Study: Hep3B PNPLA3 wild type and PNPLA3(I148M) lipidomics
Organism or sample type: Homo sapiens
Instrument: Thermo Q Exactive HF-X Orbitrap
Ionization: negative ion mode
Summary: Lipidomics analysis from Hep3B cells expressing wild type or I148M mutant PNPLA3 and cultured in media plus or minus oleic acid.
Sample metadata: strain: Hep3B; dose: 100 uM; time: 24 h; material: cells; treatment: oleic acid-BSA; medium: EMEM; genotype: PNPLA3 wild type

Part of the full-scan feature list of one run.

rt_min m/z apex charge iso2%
10.80 505.3505 4.8e5 1 -
10.80 796.5145 4.5e5 - -
10.82 782.6381 5.3e6 1 12
10.82 563.2279 6.0e5 1 44
10.82 560.2284 4.4e5 - -
10.83 750.5296 2.9e7 1 12
10.83 799.5497 1.6e7 1 15
10.83 761.5322 9.3e5 - -
10.83 712.4928 9.3e5 1 -
10.83 690.5076 8.6e5 1 -
10.83 726.5084 8.5e5 1 -
10.83 561.2276 4.8e5 - -
10.83 797.5334 4.5e5 1 -
10.84 744.5638 7.7e6 1 11
10.84 759.5187 1.2e6 1 -
10.84 698.5578 1.0e6 1 12
10.86 762.5082 6.3e7 1 14
10.86 830.4957 1.4e6 1 13
10.86 818.5174 7.5e5 - -
10.88 876.5762 6.8e6 1 19
10.88 812.5506 1.8e6 1 -
10.88 859.5341 4.4e5 1 -
10.89 813.5976 2.0e6 1 13
10.89 798.6061 1.9e6 1 -
10.89 1468.0370 6.1e5 1 51
10.89 793.6295 4.5e5 - -
10.90 1526.0213 4.0e5 1 50
10.95 1494.0524 9.9e5 1 47
10.96 773.5816 4.5e6 1 13
10.98 838.5599 4.3e5 - -
10.99 662.4768 5.9e5 1 -
11.01 856.5114 1.5e6 1 19
11.01 1578.0535 9.9e5 1 43
11.02 788.5238 9.6e7 1 14
11.02 1520.0691 2.5e6 1 38
11.02 885.5502 1.3e6 1 21
11.04 1570.0834 4.1e5 1 48
11.05 909.5491 4.1e6 1 20
11.07 782.8882 4.2e5 - -
11.08 767.5439 4.5e5 - -
11.09 776.5452 1.5e8 1 12
11.09 826.5606 4.6e7 1 15
11.09 844.5323 2.5e6 1 -
11.11 1558.1059 1.5e6 1 62
11.12 716.5225 3.6e6 1 -
11.12 1508.0897 2.7e6 1 40
11.12 894.5475 6.7e5 1 -
11.12 770.2788 4.2e5 - -
11.14 1534.1054 1.7e6 1 49
11.14 776.4611 1.0e6 - -
11.14 776.4780 7.6e5 - -
11.14 761.5332 4.5e5 - -
11.14 1511.0991 4.4e5 - -
11.17 688.4924 8.8e6 1 10
11.17 1584.1211 9.5e5 1 52
11.21 852.5761 2.5e7 1 16
11.21 787.5501 1.4e6 1 -
11.21 870.5485 1.1e6 - -
11.21 734.4975 8.2e5 1 -
11.21 860.5455 6.0e5 - -
11.21 1610.1334 4.0e5 1 56
11.23 802.6488 4.1e5 - -
11.24 804.5669 9.0e6 1 -
11.25 834.5294 1.6e7 1 16
11.25 1593.0946 4.2e5 1 36
11.27 861.5498 1.8e7 1 16
11.27 749.5815 4.4e6 1 13
11.27 840.5531 6.1e5 1 -
11.28 802.5606 6.7e7 1 -
11.30 738.5084 9.3e7 1 12
11.30 568.4944 1.7e6 1 -
11.30 806.4960 1.2e6 1 -
11.30 1470.0530 7.6e5 1 -
11.30 871.5504 6.3e5 - -
11.31 1496.0688 1.6e6 1 48
11.31 1478.0212 7.7e5 1 59
11.33 636.4824 5.2e5 1 -
11.34 760.5137 1.3e7 1 11
11.34 1504.0367 1.2e6 1 40
11.34 878.5917 1.1e6 1 -
11.36 721.5030 3.5e6 1 10
11.39 231.9313 2.0e6 - -
11.39 1522.0847 1.6e6 1 52
11.39 1643.1136 8.0e5 1 59
11.39 893.2817 4.2e5 - -
11.40 885.5501 1.8e8 1 16
11.40 1651.0801 2.9e6 1 44
11.40 832.5110 2.3e6 1 -
11.40 953.5370 1.3e6 1 28
11.40 1772.1037 1.0e6 1 -
11.40 214.4838 6.0e5 - -
11.40 770.7208 4.6e5 - -
11.40 758.4014 4.4e5 - -
11.40 1527.0462 4.2e5 1 -
11.40 877.9196 4.1e5 - -
11.40 221.3874 4.1e5 - -
11.41 764.5238 1.9e8 1 13
11.41 1530.0534 2.7e6 1 49
11.41 214.4862 6.9e5 - -
11.41 764.1406 6.6e5 1 -
11.43 894.4820 4.9e5 1 -
11.46 747.5187 4.4e7 1 12
11.46 1513.0476 4.3e5 1 -
11.47 911.5657 3.1e6 1 18
11.47 1548.1004 5.5e5 1 -
11.49 786.5292 9.5e6 1 -
11.52 790.5389 1.5e7 1 14
11.55 828.5762 2.6e7 1 15
11.55 714.5083 2.2e7 1 -
11.55 896.5636 7.3e5 1 17
11.55 768.5549 5.3e5 - -
11.55 747.5647 4.0e5 - -
11.56 761.5800 1.6e6 1 14
11.56 782.4957 5.8e5 - -
11.59 861.5498 1.6e6 1 20
11.60 773.5342 1.8e7 1 13
11.63 810.5294 2.7e7 1 14
11.65 740.5242 5.4e7 1 12
11.65 808.5114 1.5e6 1 -
11.69 746.5136 2.2e6 - -
11.71 836.5445 7.2e6 1 15
11.71 726.5084 4.4e5 1 12
11.75 797.5354 1.7e6 1 13
11.75 772.5292 1.0e6 - -
11.77 764.5456 3.8e6 1 14
11.78 873.5502 6.6e5 1 -
11.80 797.6047 3.7e7 1 13
11.80 752.5239 1.7e6 1 13
11.80 737.5835 7.7e5 1 17
11.81 796.5986 2.5e6 - -
11.81 865.5918 1.2e6 1 17
11.84 878.5919 1.2e6 1 24
11.84 824.5454 4.4e5 1 -
11.84 793.5719 4.1e5 - -
11.87 790.5617 1.7e7 1 13
11.87 1096.6998 8.8e5 1 23
11.87 582.5104 4.4e5 1 -
11.88 852.5762 3.5e6 1 -
11.90 858.5493 5.1e5 1 15
11.91 709.5523 3.4e6 1 10
11.94 775.5501 3.8e6 - -
11.97 854.5916 6.2e6 1 16
11.99 801.5656 5.4e6 - -
11.99 702.5084 2.6e6 1 10
12.00 764.5239 2.7e7 1 -
12.00 816.5767 7.3e6 1 14
12.00 832.5111 8.9e5 1 -
12.01 887.5659 1.2e7 1 16
12.04 911.5660 1.0e6 1 -
12.07 766.5389 2.3e7 1 13
12.07 840.5763 7.9e5 - -
12.10 728.5242 5.9e6 1 12
12.10 722.5136 1.3e6 1 14
12.13 757.6467 4.2e5 1 -
12.16 582.5104 3.9e7 1 9
12.16 536.5046 3.4e6 1 8
12.16 778.5390 2.8e6 1 13
12.16 572.4816 1.6e6 1 35
12.16 820.5115 4.9e5 1 13
12.16 668.5476 4.0e5 1 12
12.17 650.4980 1.7e7 1 10
12.17 752.5241 1.3e7 1 12
12.17 599.5006 1.2e6 1 10
12.19 748.5295 2.1e6 1 -
12.23 774.5292 1.1e6 1 -
12.25 899.5658 1.1e6 1 20
12.26 812.5452 7.6e6 1 15
12.26 836.5443 1.6e6 1 25
12.28 813.5973 1.6e6 1 13
12.30 248.9602 2.9e6 1 -
12.32 761.5347 4.4e5 1 -
12.33 235.9258 1.5e6 1 -
12.33 231.9314 1.4e6 - -
12.33 249.9779 5.0e5 - -
12.38 687.4973 8.6e5 1 13
12.38 754.5396 7.8e5 1 -
12.38 842.5935 7.6e5 - -
12.41 793.6289 6.5e5 1 -
12.41 838.5972 4.5e5 1 -
12.44 904.6072 1.5e6 1 -
12.44 843.5891 1.1e6 1 15
12.45 775.5978 2.0e7 1 12
12.45 676.5136 1.3e6 1 12
12.45 715.5745 9.7e5 1 -
12.45 713.5127 7.3e5 - -
12.47 880.6067 5.1e6 1 14
12.47 878.5919 4.6e6 1 -
12.47 913.5809 1.8e6 1 19
12.47 1509.1571 4.3e5 1 57
12.47 801.6141 4.0e5 1 -
12.48 740.5240 3.5e6 1 -
12.48 718.5398 2.8e6 1 13
12.48 608.5259 2.6e6 1 10
12.48 846.5487 2.1e6 1 12
12.48 1512.1200 1.3e6 1 56
12.50 778.5608 1.1e8 1 12
12.50 1535.1736 5.4e5 1 -
12.51 1538.1362 4.7e6 1 54
12.53 906.6223 1.3e6 1 -
12.53 804.9719 6.7e5 - -
12.54 887.5652 3.5e6 1 -
12.54 793.5569 1.5e6 - -
12.54 804.6898 1.0e6 - -
12.54 214.4811 7.2e5 - -
12.54 804.4372 6.8e5 - -
12.54 934.5347 6.4e5 1 -
12.55 744.5551 9.5e6 1 12
12.55 1633.1420 7.3e5 1 -
12.55 201.1434 7.3e5 2 -
12.55 811.3120 6.0e5 - -
12.55 821.5673 4.9e5 1 -
12.57 804.5764 4.1e8 1 13
12.57 1564.1520 1.6e7 1 51
12.57 816.5538 5.8e6 1 -
12.57 872.5631 5.5e6 1 18
12.57 804.1598 1.3e6 3 -
12.57 805.0138 1.1e6 1 -
12.57 768.5451 6.7e5 - -
12.57 805.1632 6.3e5 - -
12.57 797.9236 5.4e5 - -
12.58 797.9697 1.4e6 - -
12.58 804.9916 1.4e6 2 -
12.58 811.2654 1.3e6 - -
12.58 201.1494 7.3e5 - -
12.58 812.2815 6.7e5 - -
12.58 798.9605 6.6e5 - -
12.58 804.1819 5.4e5 - -
12.58 1553.1290 4.5e5 - -
12.58 201.3945 4.3e5 - -
12.60 794.5492 8.7e5 1 -
12.60 1632.1392 5.7e5 - -
12.61 804.5055 1.9e6 - -
12.61 804.4622 1.0e6 - -
12.63 790.5397 3.6e7 1 15
12.63 1550.1154 1.3e6 1 63
12.64 875.5701 4.0e5 - -
12.65 1576.1334 5.7e5 1 63
12.67 772.5932 4.2e5 - -
12.68 1590.1674 7.1e6 1 52
12.68 690.5079 1.5e6 1 -
12.70 830.5922 2.1e8 1 -
12.70 754.5398 6.9e5 1 -
12.71 207.6475 4.2e5 - -
12.73 1616.1834 4.4e6 1 49
12.73 830.6645 1.1e6 1 -
12.73 838.5610 1.0e6 1 19
12.73 214.4836 6.2e5 - -
12.73 831.0143 5.6e5 - -
12.74 832.5982 3.0e7 1 -
12.74 770.5706 3.5e6 1 19
12.74 898.5794 3.4e6 1 17
12.74 889.5816 1.6e6 1 -
12.75 818.5709 2.2e6 1 22
12.75 801.6135 1.5e6 1 18
12.75 837.6107 6.2e5 - -
12.75 823.6619 6.0e5 - -
12.77 584.5262 5.2e5 - -
12.77 960.5510 5.0e5 1 -
12.78 1476.0994 1.1e6 1 45
12.78 882.6111 4.8e5 - -
12.80 716.5240 7.6e7 1 11
12.80 863.5658 7.1e6 1 14
12.81 1502.1159 2.7e6 1 47
12.81 784.5122 1.3e6 1 -
12.81 1434.0538 5.1e5 1 -
12.86 1460.0701 1.2e6 1 43
12.86 860.5905 4.1e5 - -
12.87 1528.1314 3.1e6 1 49
12.87 880.6072 1.6e6 1 -
12.87 901.5807 6.9e5 1 -
12.89 742.1502 5.5e5 - -
12.89 873.5008 4.1e5 - -
12.90 748.4717 6.7e5 - -
12.90 736.6781 6.7e5 - -
12.91 742.5399 2.4e8 1 12
12.91 810.5272 4.8e6 1 -
12.91 1486.0846 4.6e6 1 50
12.91 742.1629 9.1e5 - -
12.91 762.5297 8.0e5 1 16
12.91 856.5289 4.9e5 1 -
12.91 1508.0690 4.3e5 1 -
12.93 854.5918 6.8e6 1 -
12.93 742.9067 7.8e5 - -
12.93 872.4985 6.8e5 - -
12.94 581.5267 7.3e5 - -
12.97 792.5546 2.1e7 1 15
12.97 1510.0840 2.5e6 1 43
12.97 1095.8529 7.0e5 1 -
13.00 1027.8658 4.1e6 1 28
13.00 1552.1316 1.6e6 1 46
13.00 725.6421 8.5e5 1 -
13.00 1560.1000 6.3e5 1 54
13.02 1526.1157 1.2e6 1 -
13.02 766.1474 9.7e5 1 -
13.02 766.9091 6.0e5 1 -
13.02 902.5152 4.9e5 - -
13.02 850.5010 4.5e5 - -
13.03 766.5397 2.9e8 1 13
13.03 1534.0844 7.2e6 1 55
13.03 834.5272 6.0e6 1 15
13.03 749.5340 2.0e6 1 11
13.03 896.4966 1.1e6 1 -
13.03 1007.8982 1.1e6 1 33
13.03 889.5826 1.1e6 1 -
13.03 766.9467 8.7e5 - -
13.03 772.7591 8.4e5 - -
13.03 760.3949 8.2e5 - -
13.03 1556.0759 8.0e5 1 56
13.03 730.6189 6.8e5 - -
13.03 880.5269 5.7e5 1 -
13.03 773.7751 4.0e5 - -
13.04 788.5450 1.3e7 1 13
13.04 766.9244 1.0e6 - -
13.04 818.5667 9.7e5 1 18
13.06 596.5258 8.8e5 1 -
13.06 709.6466 4.5e5 1 -
13.06 766.3862 4.2e5 - -
13.07 915.5957 5.4e5 1 -
13.07 801.5649 5.2e5 1 -
13.10 584.5255 6.6e5 1 -
13.13 775.5499 5.9e6 1 14
13.13 860.5423 5.4e5 1 -
13.15 777.6124 6.9e5 1 13
13.16 856.6071 3.4e6 1 15
13.16 814.5603 1.1e6 1 -
13.26 742.5400 3.2e7 1 12
13.26 810.5275 1.6e6 1 -
13.26 730.5400 1.4e6 1 12
13.35 797.6033 9.5e5 1 -
13.36 889.5814 7.8e6 1 17
13.36 957.5693 4.0e5 1 17
13.38 813.5976 1.7e6 1 12
13.39 1277.8093 9.2e5 1 30
13.39 793.6292 7.3e5 1 -
13.41 774.5448 2.0e6 - -
13.41 754.5394 1.4e6 1 -
13.44 1150.7469 5.0e5 1 23
13.48 789.6134 6.2e5 1 15
13.50 780.5556 8.8e5 1 14
13.54 792.5785 1.3e6 1 -
13.56 1124.7310 9.0e5 1 22
13.62 794.5702 1.9e6 1 13
13.63 756.5553 2.5e6 1 13
13.65 730.5398 5.6e6 1 11
13.65 792.5558 3.0e6 1 -
13.65 844.6077 2.0e6 1 15
13.65 700.5289 8.2e5 1 -
13.66 882.6233 7.5e5 1 19
13.68 768.5554 2.0e7 1 14
13.68 836.5425 1.2e6 1 -
13.68 1176.7624 7.2e5 1 29
13.69 818.5929 5.9e6 1 14
13.74 726.5451 4.3e5 1 14
13.75 248.9602 5.3e6 1 -
13.80 1261.8147 6.0e5 1 29
13.83 750.5449 2.1e6 1 13
13.86 888.6245 7.5e5 1 21
13.87 780.5554 2.4e6 1 14
13.89 1150.7469 6.6e5 1 29
13.90 678.5292 4.3e6 1 10
13.92 610.5417 5.9e6 1 9
13.92 776.5607 4.7e5 1 -
13.92 564.5359 4.2e5 1 8
14.02 1235.7992 7.9e5 1 28
14.04 790.5970 9.4e5 1 10
14.07 226.9781 4.3e5 1 -
14.12 794.5712 5.5e6 1 14
14.15 844.5846 1.1e6 1 -
14.16 891.5971 8.8e5 1 15
14.18 768.5556 1.4e7 1 -
14.18 836.5426 8.8e5 1 -
14.22 829.6447 4.0e6 1 16
14.22 704.5450 1.3e6 1 12
14.25 636.5575 1.9e6 1 10
14.27 756.5552 8.8e5 1 12
14.31 803.6290 6.3e6 1 13
14.33 820.5866 3.2e6 - -
14.33 900.5951 1.8e6 - -
14.36 718.5396 1.7e6 1 12
14.36 800.6272 5.9e5 1 16
14.37 806.5922 8.0e6 1 14
14.37 926.6106 1.1e6 1 20
14.40 770.5709 3.1e7 1 14
14.40 858.6233 2.4e7 1 15
14.40 838.5585 1.4e6 1 16
14.41 855.6600 1.0e7 1 17
14.41 888.6240 5.6e5 1 24
14.41 923.6470 5.1e5 1 22
14.43 1558.1781 5.6e5 1 48
14.44 832.6080 3.8e7 1 15
14.44 816.5764 8.8e5 1 29
14.44 798.6051 5.7e5 - -
14.46 852.6576 5.0e5 1 -
14.47 744.5555 7.0e7 1 11
14.47 812.5428 3.0e6 1 15
14.47 1532.1625 7.2e5 1 50
14.47 874.5130 5.2e5 1 -
14.49 835.6173 1.2e6 1 -
14.49 1490.1157 6.3e5 1 35
14.50 842.5918 6.0e5 - -
